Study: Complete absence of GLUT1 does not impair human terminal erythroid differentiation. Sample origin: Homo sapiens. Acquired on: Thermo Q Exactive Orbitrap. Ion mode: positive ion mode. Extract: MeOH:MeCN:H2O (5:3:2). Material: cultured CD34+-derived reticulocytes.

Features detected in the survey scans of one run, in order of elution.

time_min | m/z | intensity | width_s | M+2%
2.10 | 256.227 | 1.4e5 | 2 | -
2.10 | 278.209 | 1.0e5 | 2 | -
2.10 | 329.149 | 9.3e4 | 3 | -
2.10 | 374.362 | 4.1e4 | 3 | -
2.10 | 267.195 | 3.0e4 | 13 | -
2.10 | 447.298 | 2.7e4 | 2 | -
2.10 | 191.107 | 2.4e4 | 7 | -
2.10 | 137.132 | 2.2e4 | 3 | -
2.10 | 326.341 | 2.1e4 | 3 | -
2.10 | 399.394 | 1.6e4 | 2 | -
2.10 | 454.374 | 1.4e4 | 4 | -
2.10 | 289.201 | 1.2e4 | 14 | -
2.11 | 810.598 | 2.5e5 | 2 | 20
2.11 | 601.347 | 2.0e5 | 2 | -
2.11 | 835.665 | 2.0e5 | 2 | 11
2.11 | 723.540 | 2.0e5 | 2 | -
2.11 | 754.534 | 1.7e5 | 2 | -
2.11 | 768.587 | 1.6e5 | 2 | 19
2.11 | 764.521 | 1.5e5 | 7 | -
2.11 | 830.566 | 1.4e5 | 2 | -
2.11 | 858.581 | 1.2e5 | 2 | -
2.11 | 818.601 | 1.2e5 | 2 | -
2.11 | 546.352 | 1.1e5 | 2 | -
2.11 | 167.070 | 1.1e5 | 2 | -
2.11 | 335.219 | 1.1e5 | 4 | -
2.11 | 732.553 | 1.0e5 | 13 | -
2.11 | 296.222 | 1.0e5 | 1 | -
2.11 | 742.536 | 9.7e4 | 8 | -
2.11 | 121.065 | 9.2e4 | 2 | -
2.11 | 832.581 | 8.4e4 | 2 | -
2.11 | 728.519 | 8.0e4 | 2 | -
2.11 | 814.571 | 7.9e4 | 2 | -
2.11 | 741.527 | 7.5e4 | 3 | -
2.11 | 778.534 | 7.5e4 | 2 | -
2.11 | 796.545 | 7.3e4 | 2 | 27
2.11 | 212.201 | 7.0e4 | 2 | -
2.11 | 672.456 | 7.0e4 | 2 | -
2.11 | 697.524 | 6.9e4 | 2 | -
2.11 | 792.551 | 6.7e4 | 9 | -
2.11 | 746.567 | 6.6e4 | 10 | -
2.11 | 794.602 | 6.6e4 | 2 | -
2.11 | 118.065 | 6.5e4 | 2 | -
2.11 | 833.649 | 6.4e4 | 2 | -
2.11 | 834.596 | 6.3e4 | 3 | -
2.11 | 794.565 | 6.0e4 | 3 | -
2.11 | 793.555 | 6.0e4 | 2 | -
2.11 | 504.342 | 5.9e4 | 2 | -
2.11 | 753.052 | 5.5e4 | 2 | -
2.11 | 840.571 | 5.3e4 | 3 | -
2.11 | 796.582 | 5.3e4 | 8 | -
2.11 | 828.551 | 5.3e4 | 2 | -
2.11 | 790.534 | 5.2e4 | 2 | -
2.11 | 532.373 | 5.2e4 | 1 | -
2.11 | 383.258 | 4.5e4 | 3 | -
2.11 | 767.540 | 4.4e4 | 13 | -
2.11 | 300.289 | 4.4e4 | 2 | -
2.11 | 794.529 | 4.3e4 | 2 | 80
2.11 | 766.572 | 4.1e4 | 12 | -
2.11 | 790.569 | 4.1e4 | 2 | -
2.11 | 261.088 | 4.0e4 | 2 | -
2.11 | 776.554 | 4.0e4 | 11 | -
2.11 | 381.243 | 3.8e4 | 3 | -
2.11 | 772.520 | 3.8e4 | 2 | -
2.11 | 374.141 | 3.8e4 | 2 | -
2.11 | 450.354 | 3.7e4 | 2 | -
2.11 | 367.264 | 3.6e4 | 2 | -
2.11 | 818.564 | 3.5e4 | 2 | -
2.11 | 381.329 | 3.3e4 | 13 | -
2.11 | 327.271 | 3.3e4 | 7 | -
2.11 | 650.474 | 3.2e4 | 19 | -
2.11 | 459.329 | 3.1e4 | 2 | -
2.11 | 788.555 | 3.0e4 | 2 | -
2.11 | 183.174 | 3.0e4 | 6 | -
2.11 | 822.534 | 2.8e4 | 3 | -
2.11 | 359.219 | 2.7e4 | 2 | -
2.11 | 788.517 | 2.7e4 | 4 | -
2.11 | 748.526 | 2.6e4 | 17 | -
2.11 | 856.581 | 2.6e4 | 2 | -
2.11 | 415.168 | 2.5e4 | 2 | -
2.11 | 239.200 | 2.4e4 | 8 | -
2.11 | 802.569 | 2.4e4 | 4 | -
2.11 | 822.634 | 2.1e4 | 7 | -
2.11 | 351.214 | 2.1e4 | 4 | -
2.11 | 742.572 | 2.1e4 | 6 | -
2.11 | 340.247 | 1.8e4 | 2 | -
2.11 | 771.570 | 1.7e4 | 7 | -
2.11 | 381.383 | 1.5e4 | 2 | -
2.11 | 323.255 | 1.5e4 | 5 | -
2.11 | 259.094 | 1.5e4 | 3 | -
2.11 | 722.510 | 1.4e4 | 3 | -
2.11 | 592.396 | 1.4e4 | 3 | -
2.11 | 311.221 | 1.3e4 | 6 | -
2.11 | 267.268 | 1.3e4 | 7 | -
2.11 | 425.355 | 1.2e4 | 9 | -
2.11 | 457.313 | 1.1e4 | 3 | -
2.11 | 123.055 | 1.1e4 | 27 | -
2.12 | 317.172 | 3.0e5 | 2 | -
2.12 | 278.248 | 1.5e5 | 2 | -
2.12 | 239.128 | 1.5e5 | 2 | -
2.12 | 318.240 | 1.4e5 | 2 | -
2.12 | 191.143 | 7.5e4 | 1 | -
2.12 | 140.068 | 6.9e4 | 3 | -
2.12 | 269.128 | 6.4e4 | 4 | -
2.12 | 241.141 | 4.2e4 | 3 | -
2.12 | 786.503 | 3.7e4 | 4 | -
2.12 | 820.519 | 3.1e4 | 2 | -
2.12 | 371.277 | 2.6e4 | 5 | -
2.12 | 623.329 | 2.3e4 | 4 | -
2.12 | 392.314 | 2.3e4 | 3 | -
2.12 | 361.234 | 2.3e4 | 4 | -
2.12 | 415.303 | 2.2e4 | 4 | -
2.12 | 812.546 | 2.0e4 | 2 | -
2.12 | 251.200 | 1.6e4 | 6 | -
2.12 | 327.251 | 1.3e4 | 6 | -
2.12 | 393.320 | 1.2e4 | 4 | -
2.12 | 277.180 | 2.8e5 | 2 | -
2.12 | 299.061 | 2.3e5 | 2 | -
2.12 | 282.050 | 2.0e5 | 2 | -
2.12 | 221.117 | 1.7e5 | 2 | -
2.12 | 283.047 | 1.6e5 | 2 | -
2.12 | 248.059 | 1.2e5 | 2 | -
2.12 | 207.032 | 1.2e5 | 1 | -
2.12 | 323.077 | 8.6e4 | 1 | -
2.12 | 324.074 | 5.7e4 | 1 | -
2.12 | 264.090 | 5.4e4 | 1 | -
2.12 | 300.060 | 4.1e4 | 1 | -
2.12 | 430.390 | 3.0e4 | 3 | -
2.12 | 225.043 | 2.6e4 | 4 | -
2.12 | 352.320 | 2.2e4 | 3 | -
2.12 | 454.389 | 1.8e4 | 2 | -
2.13 | 337.234 | 1.7e5 | 2 | -
2.13 | 307.188 | 9.7e4 | 3 | -
2.13 | 315.093 | 7.8e4 | 2 | -
2.13 | 332.279 | 7.7e4 | 2 | -
2.13 | 170.096 | 7.6e4 | 2 | -
2.13 | 337.104 | 6.8e4 | 2 | -
2.13 | 332.119 | 5.9e4 | 2 | -
2.13 | 302.232 | 5.1e4 | 2 | -
2.13 | 285.205 | 4.5e4 | 2 | -
2.13 | 526.293 | 4.1e4 | 3 | -
2.13 | 209.153 | 3.5e4 | 2 | -
2.13 | 449.363 | 3.1e4 | 2 | -
2.13 | 213.185 | 2.9e4 | 3 | -
2.13 | 342.373 | 2.5e4 | 3 | -
2.13 | 209.190 | 1.8e4 | 2 | -
2.13 | 369.261 | 1.5e4 | 5 | -
2.13 | 95.086 | 1.2e4 | 3 | -
2.13 | 274.274 | 1.2e4 | 36 | -
2.14 | 376.305 | 2.9e5 | 2 | -
2.14 | 323.159 | 2.6e5 | 6 | -
2.14 | 420.331 | 2.2e5 | 2 | -
2.14 | 191.179 | 1.7e5 | 2 | -
2.14 | 425.287 | 1.7e5 | 2 | -
2.14 | 404.337 | 1.2e5 | 2 | -
2.14 | 151.096 | 1.1e5 | 2 | -
2.14 | 135.117 | 9.3e4 | 2 | -
2.14 | 464.358 | 7.6e4 | 2 | -
2.14 | 469.313 | 6.7e4 | 2 | -
2.14 | 448.363 | 5.6e4 | 2 | -
2.14 | 341.268 | 4.1e4 | 2 | -
2.14 | 284.294 | 2.6e4 | 4 | -
2.14 | 339.133 | 2.2e4 | 5 | -
2.14 | 369.384 | 1.6e4 | 6 | -
2.14 | 213.146 | 1.4e4 | 10 | -
2.15 | 167.070 | 2.8e5 | 2 | -
2.15 | 339.250 | 1.3e5 | 4 | -
2.15 | 193.122 | 6.6e4 | 2 | -
2.15 | 533.431 | 4.1e4 | 3 | -
2.15 | 391.146 | 2.6e4 | 6 | -
2.15 | 294.242 | 1.2e4 | 3 | -
2.15 | 279.159 | 1.2e4 | 4 | -
2.15 | 149.045 | 9.6e3 | 2 | -
2.15 | 349.295 | 8.6e3 | 2 | -
2.16 | 487.091 | 1.9e5 | 3 | 25
2.16 | 447.099 | 1.1e5 | 3 | -
2.16 | 445.340 | 1.1e5 | 2 | -
2.16 | 429.088 | 8.0e4 | 4 | -
2.16 | 510.167 | 6.9e4 | 3 | 25
2.16 | 357.278 | 6.6e4 | 3 | -
2.16 | 354.191 | 5.4e4 | 2 | -
2.16 | 482.136 | 4.7e4 | 2 | -
2.16 | 273.109 | 3.4e4 | 2 | -
2.16 | 424.362 | 3.1e4 | 2 | -
2.16 | 503.065 | 2.3e4 | 2 | -
2.16 | 400.378 | 2.0e4 | 3 | -
2.16 | 233.154 | 1.6e4 | 3 | -
2.16 | 322.258 | 1.0e4 | 3 | -
2.17 | 385.292 | 1.5e4 | 6 | -
2.17 | 174.128 | 1.1e4 | 95 | -
2.17 | 281.174 | 8.6e4 | 2 | -
2.17 | 492.404 | 7.8e4 | 3 | -
2.17 | 327.214 | 6.1e4 | 8 | -
2.17 | 281.165 | 4.0e4 | 3 | -
2.17 | 319.224 | 3.8e4 | 15 | -
2.17 | 410.326 | 2.2e4 | 2 | -
2.17 | 197.190 | 1.7e4 | 6 | -
2.17 | 321.203 | 1.4e4 | 3 | -
2.17 | 468.389 | 1.2e4 | 3 | -
2.17 | 181.158 | 1.2e4 | 5 | -
2.17 | 167.143 | 9.3e3 | 3 | -
2.18 | 502.292 | 3.1e5 | 3 | 5
2.18 | 524.274 | 7.1e4 | 3 | -
2.18 | 547.483 | 6.9e4 | 4 | -
2.18 | 255.231 | 6.3e4 | 2 | -
2.18 | 312.362 | 4.7e4 | 5 | -
2.18 | 237.221 | 3.3e4 | 3 | -
2.18 | 279.231 | 2.7e4 | 27 | -
2.18 | 227.200 | 2.3e4 | 5 | -
2.18 | 186.185 | 2.1e4 | 3 | -
2.18 | 339.336 | 1.3e4 | 2 | -
2.18 | 359.160 | 1.3e4 | 2 | -
2.18 | 546.256 | 1.2e4 | 3 | -
2.19 | 197.151 | 8.5e4 | 3 | -
2.19 | 113.096 | 3.1e4 | 2 | -
2.19 | 419.288 | 1.9e4 | 2 | -
2.19 | 179.143 | 1.7e4 | 10 | -
2.20 | 73.066 | 9.4e4 | 2 | -
2.20 | 359.341 | 5.5e4 | 4 | -
2.20 | 253.216 | 4.4e4 | 3 | -
2.20 | 127.112 | 2.9e4 | 2 | -
2.20 | 280.263 | 2.1e4 | 3 | -
2.20 | 111.117 | 1.9e4 | 4 | -
2.20 | 95.086 | 1.6e4 | 5 | -
2.20 | 463.377 | 1.4e4 | 3 | -
2.21 | 623.354 | 2.1e5 | 2 | -
2.21 | 618.399 | 1.5e5 | 2 | -
2.21 | 266.211 | 1.1e5 | 2 | -
2.21 | 165.091 | 7.8e4 | 2 | -
2.21 | 293.208 | 7.4e4 | 3 | -
2.21 | 271.226 | 4.1e4 | 3 | -
2.21 | 470.368 | 3.7e4 | 2 | -
2.21 | 370.367 | 2.7e4 | 4 | -
2.21 | 151.075 | 2.1e4 | 4 | -
2.21 | 506.420 | 1.4e4 | 3 | -
2.21 | 342.300 | 1.4e4 | 6 | -
2.21 | 176.092 | 1.2e4 | 6 | -
2.22 | 289.153 | 2.2e5 | 2 | -
2.22 | 529.472 | 1.2e5 | 3 | -
2.22 | 221.153 | 8.7e4 | 2 | -
2.22 | 98.985 | 8.1e4 | 2 | -
2.22 | 475.329 | 7.9e4 | 1 | -
2.22 | 382.316 | 5.0e4 | 2 | -
2.22 | 426.342 | 4.7e4 | 2 | -
2.22 | 402.238 | 4.0e4 | 17 | -
2.22 | 203.143 | 2.9e4 | 2 | -
2.22 | 452.276 | 1.7e4 | 3 | -
2.22 | 214.113 | 1.1e4 | 4 | -
2.22 | 684.202 | 1.0e4 | 8 | -
2.22 | 848.535 | 9.0e3 | 13 | -
2.22 | 219.211 | 2.6e5 | 3 | -
2.22 | 432.368 | 2.0e5 | 3 | -
2.22 | 388.341 | 1.8e5 | 2 | -
2.22 | 360.310 | 1.7e5 | 2 | -
2.22 | 198.185 | 1.2e5 | 2 | -
2.22 | 417.344 | 1.2e5 | 1 | -
2.22 | 235.169 | 1.2e5 | 2 | -
2.22 | 151.096 | 9.8e4 | 2 | -
2.22 | 343.245 | 9.7e4 | 2 | -
2.22 | 312.326 | 9.0e4 | 3 | -
2.22 | 163.148 | 8.0e4 | 2 | -
2.22 | 299.219 | 7.4e4 | 2 | -
2.22 | 211.109 | 7.2e4 | 2 | -
2.22 | 387.271 | 7.2e4 | 2 | -
2.22 | 219.190 | 6.9e4 | 2 | -
2.22 | 210.677 | 5.8e4 | 2 | -
2.22 | 536.415 | 5.7e4 | 2 | -
2.22 | 528.308 | 5.0e4 | 3 | -
2.22 | 541.370 | 4.8e4 | 2 | -
2.22 | 195.123 | 4.3e4 | 2 | -
2.22 | 109.102 | 4.1e4 | 3 | -
2.22 | 321.263 | 4.0e4 | 2 | -
2.22 | 369.299 | 4.0e4 | 2 | -
2.22 | 325.273 | 3.6e4 | 3 | -
2.22 | 121.101 | 3.0e4 | 2 | -
2.22 | 831.557 | 1.5e4 | 5 | -
2.22 | 177.164 | 1.4e4 | 2 | -
2.22 | 132.077 | 8.1e3 | 44 | -
2.23 | 492.389 | 1.9e5 | 2 | -
2.23 | 497.344 | 1.5e5 | 2 | -
2.23 | 476.394 | 1.2e5 | 3 | -
2.23 | 335.219 | 5.9e4 | 3 | -
2.23 | 425.266 | 4.7e4 | 3 | -
2.23 | 317.208 | 3.5e4 | 4 | -
2.23 | 469.292 | 3.5e4 | 2 | -
2.23 | 520.420 | 3.5e4 | 2 | -
2.23 | 255.193 | 3.1e4 | 2 | -
2.23 | 293.174 | 2.9e4 | 1 | -
2.23 | 330.263 | 2.2e4 | 3 | -
2.23 | 296.258 | 1.2e4 | 3 | -
2.23 | 550.289 | 1.2e4 | 2 | -
2.23 | 211.205 | 1.1e4 | 9 | -
2.23 | 72.045 | 8.2e3 | 8 | -
2.24 | 355.069 | 3.0e5 | 2 | 15
2.24 | 427.067 | 2.2e5 | 2 | 27
2.24 | 322.077 | 1.7e5 | 2 | -
2.24 | 406.138 | 1.4e5 | 2 | -
2.24 | 248.059 | 1.4e5 | 2 | -
2.24 | 150.044 | 1.1e5 | 2 | -
2.24 | 207.032 | 1.0e5 | 2 | -
2.24 | 365.135 | 9.7e4 | 2 | -
2.24 | 191.071 | 7.9e4 | 2 | -
2.24 | 151.042 | 7.5e4 | 1 | -
2.24 | 163.075 | 6.9e4 | 2 | -
2.24 | 282.050 | 6.8e4 | 2 | -
2.24 | 299.061 | 6.7e4 | 2 | -
2.24 | 174.040 | 6.6e4 | 1 | -
2.24 | 283.047 | 6.0e4 | 1 | -
2.24 | 168.055 | 5.3e4 | 1 | -
2.24 | 192.068 | 5.3e4 | 1 | -
2.24 | 469.052 | 4.6e4 | 2 | -
2.24 | 295.226 | 4.2e4 | 4 | -
2.24 | 277.216 | 1.8e4 | 5 | -
2.24 | 87.081 | 1.3e4 | 53 | -
2.24 | 381.351 | 1.1e4 | 3 | -
2.24 | 651.477 | 1.1e4 | 18 | -
2.25 | 380.256 | 2.4e5 | 16 | -
2.25 | 530.287 | 9.5e4 | 2 | -
2.25 | 335.125 | 6.0e4 | 2 | -
2.25 | 313.143 | 4.9e4 | 2 | -
2.25 | 193.159 | 2.6e4 | 6 | -
2.25 | 552.269 | 2.5e4 | 2 | -
2.25 | 264.268 | 1.7e4 | 18 | -
2.25 | 241.216 | 1.6e4 | 3 | -
2.25 | 508.376 | 1.5e4 | 18 | -
2.25 | 282.250 | 1.4e4 | 2 | -
2.25 | 263.198 | 1.3e4 | 3 | -
2.25 | 367.335 | 3.2e4 | 4 | -
2.26 | 421.232 | 2.4e5 | 2 | -
2.26 | 444.308 | 6.6e4 | 2 | -
2.27 | 200.201 | 1.0e5 | 2 | -
2.27 | 429.372 | 9.9e4 | 5 | -
2.27 | 650.438 | 4.9e4 | 8 | -
2.27 | 226.951 | 4.0e4 | 29 | -
2.27 | 539.128 | 2.8e4 | 2 | -
2.27 | 672.420 | 2.7e4 | 8 | -
2.27 | 469.365 | 2.0e4 | 5 | -
2.27 | 282.279 | 1.7e4 | 10 | -
2.27 | 388.393 | 1.2e4 | 4 | -
2.27 | 424.219 | 1.1e4 | 8 | -
2.27 | 250.178 | 7.0e3 | 7 | -
2.28 | 281.172 | 1.8e5 | 2 | -
2.28 | 232.191 | 5.0e4 | 2 | -
2.29 | 443.210 | 1.4e5 | 2 | -
2.29 | 324.217 | 1.2e5 | 2 | -
2.29 | 317.115 | 1.0e5 | 2 | -
2.29 | 205.086 | 9.1e4 | 2 | -
2.29 | 561.110 | 6.4e4 | 4 | 30
2.29 | 556.154 | 4.9e4 | 2 | -
2.29 | 521.118 | 4.6e4 | 3 | -
2.29 | 711.408 | 4.6e4 | 2 | -
2.29 | 584.186 | 4.1e4 | 3 | 31
2.29 | 528.410 | 3.0e4 | 2 | -
2.29 | 577.084 | 1.0e4 | 2 | -
2.29 | 249.185 | 9.5e3 | 3 | -
2.29 | 820.522 | 6.3e3 | 7 | -
2.30 | 484.384 | 3.8e4 | 2 | -
2.30 | 291.229 | 1.9e4 | 3 | -
2.30 | 269.247 | 1.4e4 | 3 | -
2.30 | 341.196 | 1.3e4 | 3 | -
2.31 | 440.358 | 4.9e4 | 2 | -
2.31 | 445.313 | 4.1e4 | 2 | -
2.31 | 399.358 | 3.1e4 | 3 | -
2.31 | 424.363 | 1.9e4 | 3 | -
2.31 | 321.315 | 1.5e4 | 3 | -
2.31 | 529.312 | 1.4e4 | 3 | -
2.31 | 468.389 | 1.2e4 | 5 | -
2.31 | 401.389 | 1.2e4 | 4 | -
2.31 | 370.331 | 1.0e4 | 3 | -
2.31 | 421.340 | 1.0e4 | 2 | -
2.31 | 417.372 | 6.9e3 | 4 | -
2.31 | 313.235 | 1.2e5 | 3 | -
2.31 | 357.261 | 1.0e5 | 2 | -
2.31 | 401.287 | 8.0e4 | 3 | -
2.31 | 396.332 | 6.1e4 | 3 | -
2.31 | 352.305 | 4.8e4 | 2 | -
2.31 | 291.253 | 4.8e4 | 3 | -
2.31 | 335.279 | 4.3e4 | 2 | -
2.31 | 695.412 | 3.9e4 | 3 | -
2.31 | 336.310 | 2.9e4 | 3 | -
2.31 | 308.279 | 2.9e4 | 2 | -
2.31 | 380.337 | 2.6e4 | 2 | -
2.31 | 553.389 | 1.7e4 | 4 | -
2.31 | 360.323 | 1.7e4 | 2 | -
2.31 | 478.293 | 1.3e4 | 3 | -
2.31 | 135.003 | 1.3e4 | 25 | -
2.31 | 392.313 | 1.3e4 | 4 | -
2.31 | 559.517 | 1.3e4 | 10 | -
2.31 | 304.191 | 1.0e4 | 2 | -
2.31 | 367.264 | 9.6e3 | 8 | -
2.31 | 824.650 | 7.7e3 | 7 | -
2.31 | 625.177 | 7.6e3 | 3 | -
2.32 | 269.208 | 1.1e5 | 3 | -
2.32 | 247.227 | 3.2e4 | 3 | -
2.32 | 372.347 | 2.7e4 | 2 | -
2.32 | 783.516 | 7.7e3 | 6 | -
2.32 | 329.270 | 7.5e3 | 6 | -
2.32 | 157.083 | 6.4e3 | 8 | -
2.33 | 328.321 | 1.6e5 | 4 | -
2.33 | 350.303 | 2.1e4 | 3 | -
2.33 | 271.169 | 2.0e4 | 2 | -
